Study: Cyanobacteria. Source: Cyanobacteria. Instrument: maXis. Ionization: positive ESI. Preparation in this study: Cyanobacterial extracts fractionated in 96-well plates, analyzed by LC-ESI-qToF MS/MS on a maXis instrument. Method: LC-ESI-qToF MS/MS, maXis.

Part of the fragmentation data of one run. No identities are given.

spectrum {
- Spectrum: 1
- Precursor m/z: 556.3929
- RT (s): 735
peak;mz;I(rel)
1;226.9503;0.61
2;264.2795;0.22
3;284.9143;0.21
4;421.9311;0.20
5;508.5415;1.00
6;509.5456;0.75
7;510.5450;0.30
8;516.5215;0.23
9;527.3373;0.21
10;527.7441;0.23
11;535.5229;0.31
12;553.3798;0.41
13;553.4630;0.24
14;553.8906;0.44
15;554.3917;0.21
16;554.4641;0.53
17;554.5200;0.31
18;554.8729;0.59
}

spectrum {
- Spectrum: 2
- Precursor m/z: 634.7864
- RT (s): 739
peak;mz;I(rel)
1;158.9641;0.19
2;226.9530;0.78
3;294.9384;0.10
4;351.2430;0.05
5;362.9265;1.00
6;363.0089;0.05
7;389.1098;0.05
8;430.9170;0.60
9;430.9770;0.06
10;431.9197;0.12
11;457.3108;0.05
12;482.5229;0.07
13;498.9023;0.19
14;499.9081;0.05
15;500.9028;0.06
16;566.8925;0.12
17;632.4398;0.06
18;632.5636;0.05
}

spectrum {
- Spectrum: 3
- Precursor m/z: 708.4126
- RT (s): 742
peak;mz;I(rel)
1;158.9679;0.19
2;226.9545;0.22
3;383.1352;0.15
4;439.2050;0.25
5;440.2028;0.11
6;466.5345;0.11
7;495.2637;1.00
8;496.2671;0.19
9;551.3258;0.50
10;552.3312;0.16
11;607.3849;0.20
12;651.8393;0.10
13;663.4498;0.93
14;664.4578;0.23
15;704.5993;0.11
16;705.1262;0.13
17;705.4823;0.12
18;706.6274;0.11
}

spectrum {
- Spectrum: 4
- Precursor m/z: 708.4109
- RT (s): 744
peak;mz;I(rel)
1;158.9684;0.07
2;226.9523;0.06
3;371.1635;0.07
4;383.1381;0.10
5;439.2050;0.18
6;440.2069;0.11
7;495.2664;1.00
8;496.2681;0.32
9;497.2793;0.08
10;551.3320;0.72
11;552.3316;0.33
12;575.1335;0.07
13;607.3895;0.27
14;608.3941;0.08
15;663.4555;0.78
16;664.4540;0.47
17;665.4585;0.08
18;705.4834;0.10
}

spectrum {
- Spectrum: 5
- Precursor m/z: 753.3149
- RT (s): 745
peak;mz;I(rel)
1;94.0674;0.06
2;146.1150;0.04
3;226.9496;0.14
4;315.0959;0.05
5;362.9226;0.05
6;388.1811;0.05
7;546.8387;0.05
8;663.4597;0.05
9;685.0833;0.05
10;685.4354;1.00
11;686.4373;0.45
12;687.4440;0.17
13;709.3843;0.15
14;709.4524;0.05
15;710.3892;0.07
16;711.3843;0.08
17;712.3837;0.07
18;713.4437;0.05
}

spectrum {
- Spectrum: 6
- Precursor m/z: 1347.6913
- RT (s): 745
peak;mz;I(rel)
1;221.0843;0.02
2;226.9498;0.04
3;347.3946;0.03
4;507.4677;0.02
5;634.8766;0.02
6;637.6124;0.02
7;684.2397;0.02
8;685.4349;1.00
9;685.5833;0.02
10;686.4385;0.48
11;686.7833;0.03
12;687.4437;0.10
13;688.4415;0.03
14;726.4470;0.04
15;727.4492;0.03
16;945.2766;0.02
17;1019.5203;0.02
18;1022.2797;0.02
}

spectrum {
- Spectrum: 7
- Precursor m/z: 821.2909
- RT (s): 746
peak;mz;I(rel)
1;156.9895;0.07
2;157.0825;0.07
3;158.9636;0.06
4;161.1041;0.09
5;162.1253;0.08
6;163.1131;0.06
7;226.9557;0.10
8;294.9476;0.06
9;362.9333;0.10
10;488.3271;0.07
11;489.3258;0.06
12;495.2622;0.08
13;547.4763;0.06
14;663.4677;0.08
15;685.4371;1.00
16;686.4420;0.35
17;687.4418;0.21
18;727.4532;0.06
}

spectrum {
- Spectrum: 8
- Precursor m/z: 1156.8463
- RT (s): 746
peak;mz;I(rel)
1;226.9516;0.10
2;362.9318;0.04
3;494.2815;0.03
4;494.5653;1.00
5;495.5677;0.40
6;496.5713;0.08
7;498.2444;0.03
8;498.3066;0.03
9;498.9015;0.05
10;499.3797;0.03
11;566.8790;0.04
12;675.0939;0.03
13;685.4262;0.03
14;687.4356;0.04
15;723.8136;0.03
16;757.8351;0.03
17;768.2734;0.03
18;1092.7849;0.03
}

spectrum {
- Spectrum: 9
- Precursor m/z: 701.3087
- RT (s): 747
peak;mz;I(rel)
1;120.0533;0.12
2;125.0647;0.10
3;158.9636;0.30
4;226.9528;1.00
5;274.2060;0.09
6;289.2376;0.09
7;344.3068;0.17
8;362.9244;0.21
9;430.9114;0.76
10;433.4053;0.09
11;498.4244;0.12
12;498.8990;0.21
13;542.4959;0.09
14;566.8870;0.31
15;634.8739;0.09
16;634.9193;0.13
17;685.4343;0.11
18;698.9891;0.17
}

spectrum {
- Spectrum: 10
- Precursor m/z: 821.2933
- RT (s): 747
peak;mz;I(rel)
1;157.1350;0.06
2;158.1869;0.06
3;158.9646;0.12
4;161.1079;0.09
5;162.0215;0.07
6;162.1106;0.08
7;162.1304;0.10
8;163.1231;0.12
9;218.0816;0.05
10;226.9500;0.09
11;242.9334;0.07
12;362.9249;0.08
13;685.4324;1.00
14;686.4310;0.69
15;686.5237;0.09
16;687.4402;0.12
17;726.4628;0.07
18;819.6140;0.08
}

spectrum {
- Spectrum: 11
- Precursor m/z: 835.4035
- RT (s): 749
peak;mz;I(rel)
1;158.9674;0.13
2;172.0948;0.10
3;173.0802;0.20
4;175.1519;0.10
5;177.1220;0.09
6;177.1485;0.11
7;220.9475;0.11
8;226.9505;1.00
9;227.9553;0.12
10;270.9801;0.10
11;288.9192;0.11
12;294.9411;0.13
13;362.9252;0.23
14;430.9077;0.15
15;566.8868;0.32
16;634.8773;0.31
17;685.4269;0.16
18;702.8603;0.32
}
